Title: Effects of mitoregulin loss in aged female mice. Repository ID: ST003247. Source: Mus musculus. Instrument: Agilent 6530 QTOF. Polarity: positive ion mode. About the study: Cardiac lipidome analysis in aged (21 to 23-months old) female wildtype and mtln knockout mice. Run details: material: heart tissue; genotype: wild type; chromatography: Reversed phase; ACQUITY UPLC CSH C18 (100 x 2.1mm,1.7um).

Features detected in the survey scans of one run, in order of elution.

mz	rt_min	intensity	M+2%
950.912	14.75	1.0e4	-
963.858	14.75	9.4e3	-
1090.929	14.75	8.3e3	-
751.565	14.75	3.8e3	-
1005.947	14.75	3.3e3	-
1192.054	14.75	1.8e3	-
1054.977	14.76	1.3e4	-
1068.991	14.76	1.3e4	-
1059.000	14.76	1.2e4	-
1060.966	14.76	7.7e3	-
855.760	14.76	2.8e3	-
1297.191	14.76	2.4e3	49
1178.044	14.76	1.9e3	-
849.769	14.76	1.7e3	-
1050.976	14.77	9.6e3	-
1024.961	14.77	8.8e3	-
833.797	14.77	1.6e3	-
1010.921	14.79	1.8e4	-
1104.972	14.79	4.8e3	-
834.604	14.79	3.9e3	-
1119.008	14.79	3.3e3	-
832.804	14.79	1.9e3	-
284.180	14.79	1.8e3	-
1130.994	14.79	1.7e3	-
288.290	14.80	2.0e4	-
946.885	14.80	1.7e4	-
316.321	14.80	9.3e3	-
256.175	14.80	4.6e3	-
896.800	14.80	3.9e3	-
1080.991	14.80	3.7e3	-
872.782	14.80	3.2e3	-
843.762	14.80	2.5e3	-
1155.036	14.80	2.3e3	55
858.803	14.80	1.9e3	-
1278.163	14.80	1.6e3	-
972.901	14.81	2.1e4	-
838.825	14.81	2.1e4	13
948.920	14.81	1.5e4	-
920.867	14.81	8.6e3	-
869.781	14.81	4.1e3	-
919.864	14.81	3.9e3	-
1107.002	14.81	3.1e3	-
883.786	14.81	3.1e3	-
1181.046	14.81	2.8e3	-
388.256	14.81	2.6e3	-
980.910	14.81	2.5e3	-
821.786	14.81	2.3e3	-
565.561	14.81	2.0e3	-
981.894	14.81	1.9e3	-
942.887	14.82	2.3e4	-
974.938	14.82	1.6e4	-
1000.961	14.82	1.4e4	-
1036.944	14.82	1.4e4	-
1026.977	14.82	8.2e3	-
283.176	14.82	6.2e3	-
1095.002	14.82	3.7e3	-
492.406	14.82	3.1e3	-
289.115	14.82	3.0e3	-
871.787	14.82	2.7e3	-
847.803	14.82	2.0e3	-
1062.967	14.83	6.6e3	-
549.509	14.83	5.0e3	-
1052.991	14.83	4.8e3	-
899.803	14.83	3.7e3	-
242.284	14.83	3.2e3	-
1121.022	14.83	2.7e3	-
1088.989	14.83	2.6e3	82
812.645	14.83	2.2e3	-
873.794	14.83	2.1e3	-
1104.010	14.83	1.9e3	-
929.825	14.83	1.7e3	-
1019.944	14.85	8.6e3	-
1076.990	14.85	5.1e3	-
1279.181	14.85	5.0e3	57
811.624	14.85	3.0e3	-
886.824	14.85	2.3e3	-
884.797	14.85	1.9e3	-
822.788	14.85	1.9e3	-
807.577	14.85	1.8e3	-
849.786	14.85	1.7e3	-
1277.159	14.85	1.7e3	-
935.889	14.86	1.7e4	-
1012.938	14.86	1.7e4	-
1044.990	14.86	1.6e4	27
1030.977	14.86	1.5e4	-
908.873	14.86	1.5e4	-
1056.992	14.86	1.5e4	-
1071.007	14.86	1.4e4	-
239.224	14.86	7.8e3	-
1005.963	14.86	4.5e3	-
910.861	14.86	4.1e3	-
1083.006	14.86	4.0e3	-
879.823	14.86	3.0e3	-
979.935	14.86	2.7e3	-
1244.151	14.86	1.9e3	63
968.898	14.87	1.5e4	-
994.919	14.87	1.4e4	-
1064.982	14.87	4.6e3	-
930.869	14.87	3.4e3	-
252.229	14.87	2.9e3	-
515.427	14.87	2.8e3	-
1141.046	14.87	2.6e3	69
1125.051	14.87	2.5e3	-
1080.009	14.87	2.4e3	-
1157.047	14.87	1.8e3	-
238.212	14.87	1.8e3	-
1097.019	14.88	2.2e4	36
331.161	14.88	1.9e4	-
225.209	14.88	1.3e4	-
1038.956	14.88	6.1e3	-
1213.999	14.88	4.2e3	-
1006.952	14.88	3.0e3	-
860.837	14.88	2.5e3	-
834.810	14.88	2.2e3	-
487.394	14.88	2.0e3	-
1183.058	14.88	1.8e3	-
266.243	14.89	2.1e3	-
326.255	14.89	2.0e3	-
835.800	14.89	1.9e3	-
529.444	14.89	1.9e3	-
1109.024	14.89	1.8e3	-
944.903	14.90	2.3e4	-
239.150	14.90	1.4e4	-
1002.976	14.90	1.2e4	-
977.964	14.90	8.1e3	-
1000.936	14.90	7.5e3	-
1028.989	14.90	7.5e3	-
948.900	14.90	7.0e3	-
211.194	14.90	7.0e3	-
923.852	14.90	5.3e3	-
922.872	14.90	5.3e3	-
949.891	14.90	4.9e3	-
1055.003	14.90	3.3e3	-
501.410	14.90	2.8e3	-
241.222	14.90	2.6e3	-
1123.031	14.90	1.7e3	-
332.164	14.92	3.2e3	-
847.786	14.92	1.7e3	-
242.289	14.94	3.3e3	-
228.115	15.00	2.2e3	-
974.960	15.07	5.8e3	-
1059.043	15.07	2.7e3	-
968.886	15.07	2.2e3	-
976.938	15.07	2.2e3	-
950.913	15.07	1.9e3	-
904.858	15.07	1.9e3	-
892.869	15.07	1.7e3	-
288.290	15.08	2.2e4	-
764.575	15.08	8.2e3	-
948.941	15.08	5.8e3	-
949.929	15.08	4.3e3	-
1019.007	15.08	3.4e3	-
1033.025	15.08	2.6e3	-
901.822	15.08	2.3e3	-
1284.136	15.08	2.2e3	-
955.884	15.08	2.1e3	-
983.907	15.08	2.0e3	-
939.854	15.08	1.9e3	-
1246.170	15.09	4.9e3	62
1233.148	15.09	4.2e3	51
304.132	15.09	4.1e3	-
478.390	15.09	4.0e3	-
981.902	15.09	2.5e3	-
1269.170	15.09	2.3e3	29
993.922	15.09	2.2e3	-
905.864	15.09	2.1e3	-
876.809	15.09	1.9e3	-
1071.027	15.09	1.9e3	-
211.193	15.11	7.7e3	-
289.115	15.11	2.8e3	-
330.338	15.11	2.4e3	-
922.902	15.11	2.2e3	-
902.827	15.11	2.2e3	-
1005.921	15.11	2.0e3	-
1123.051	15.12	2.7e3	-
969.894	15.12	2.2e3	-
1097.038	15.12	1.9e3	-
994.905	15.12	1.6e3	-
647.460	15.13	7.8e3	-
121.122	15.13	4.8e3	-
388.256	15.13	2.5e3	-
165.048	15.13	2.4e3	-
995.916	15.13	2.3e3	-
991.897	15.13	1.8e3	-
932.887	15.13	1.7e3	-
227.206	15.14	4.5e3	-
1223.126	15.14	2.7e3	52
213.190	15.14	2.6e3	-
919.884	15.14	1.8e3	-
1345.233	15.15	9.6e3	61
1329.238	15.15	2.2e3	-
806.571	15.15	2.2e3	-
976.954	15.15	2.1e3	-
1002.981	15.15	2.1e3	-
933.892	15.15	1.7e3	-
1007.915	15.17	2.2e3	89
284.178	15.17	2.0e3	-
947.904	15.17	1.7e3	-
945.892	15.18	1.7e3	-
750.559	15.19	5.0e3	-
1125.058	15.19	3.9e3	-
1021.936	15.19	2.0e3	-
1099.046	15.19	1.9e3	-
1151.069	15.20	2.7e3	-
995.907	15.20	2.0e3	-
1019.919	15.20	1.9e3	-
1152.064	15.21	2.0e3	-
1291.182	15.24	7.9e3	52
1023.940	15.24	1.9e3	-
1035.947	15.24	1.8e3	90
1399.312	15.26	8.8e3	65
1153.086	15.26	3.6e3	-
1127.070	15.26	3.1e3	-
1179.104	15.26	1.7e3	49
252.228	15.27	2.7e3	-
834.603	15.30	2.8e3	-
226.212	15.30	2.1e3	-
172.883	15.31	2.5e3	-
1359.246	15.33	2.9e3	63
1155.098	15.33	2.5e3	43
1181.121	15.33	2.0e3	-
358.368	15.35	2.4e3	-
765.578	15.38	4.4e3	-
107.967	15.49	3.1e3	-
388.255	15.50	2.8e3	-
1505.353	15.51	2.3e3	72
1573.416	15.62	4.5e3	75
241.222	15.76	2.6e3	-
316.321	15.79	9.8e3	-
326.254	15.86	2.0e3	-
228.105	16.02	3.2e3	-
751.563	16.02	2.9e3	-
663.455	16.09	2.0e3	-
549.507	16.16	3.8e3	-
266.243	16.29	2.0e3	-
289.118	16.40	1.7e3	-
216.923	16.59	2.3e3	-
487.394	16.68	2.0e3	-
132.139	16.85	2.8e3	-
391.285	17.04	4.6e3	-
338.341	17.05	1.6e3	-
240.228	17.06	1.8e3	-
330.335	17.08	2.8e3	-
529.441	17.10	2.6e3	-
289.117	17.10	1.9e3	-
548.504	17.13	9.0e3	-
317.324	17.16	2.5e3	-
492.405	17.17	3.5e3	-
266.243	17.18	2.0e3	-
680.482	17.24	2.6e3	-
501.409	17.34	3.8e3	-
356.352	17.39	2.5e3	-
225.209	17.40	1.2e4	-
331.161	17.45	2.0e4	-
515.425	17.45	3.5e3	-
241.222	17.53	3.6e3	-
332.164	17.56	3.3e3	-
239.224	17.57	1.0e4	-
213.190	17.57	2.2e3	-
330.336	17.58	2.3e3	-
242.284	17.59	4.5e3	-
113.108	17.61	2.8e3	-
210.977	17.62	1.8e3	-
261.131	17.63	1.5e4	-
305.157	17.63	4.9e3	-
217.105	17.64	2.0e4	-
226.951	17.64	7.3e3	-
430.915	17.64	2.7e3	-
277.105	17.64	2.2e3	-
365.106	17.65	5.0e3	-
146.164	17.65	4.8e3	-
233.079	17.65	3.1e3	-
158.964	17.65	2.1e3	-
498.901	17.65	2.0e3	-
362.925	17.65	2.0e3	-
566.891	17.65	2.0e3	-
527.159	17.65	2.0e3	-
566.884	17.66	1.7e3	-
702.864	17.66	1.6e3	-
140.068	17.70	2.2e3	-
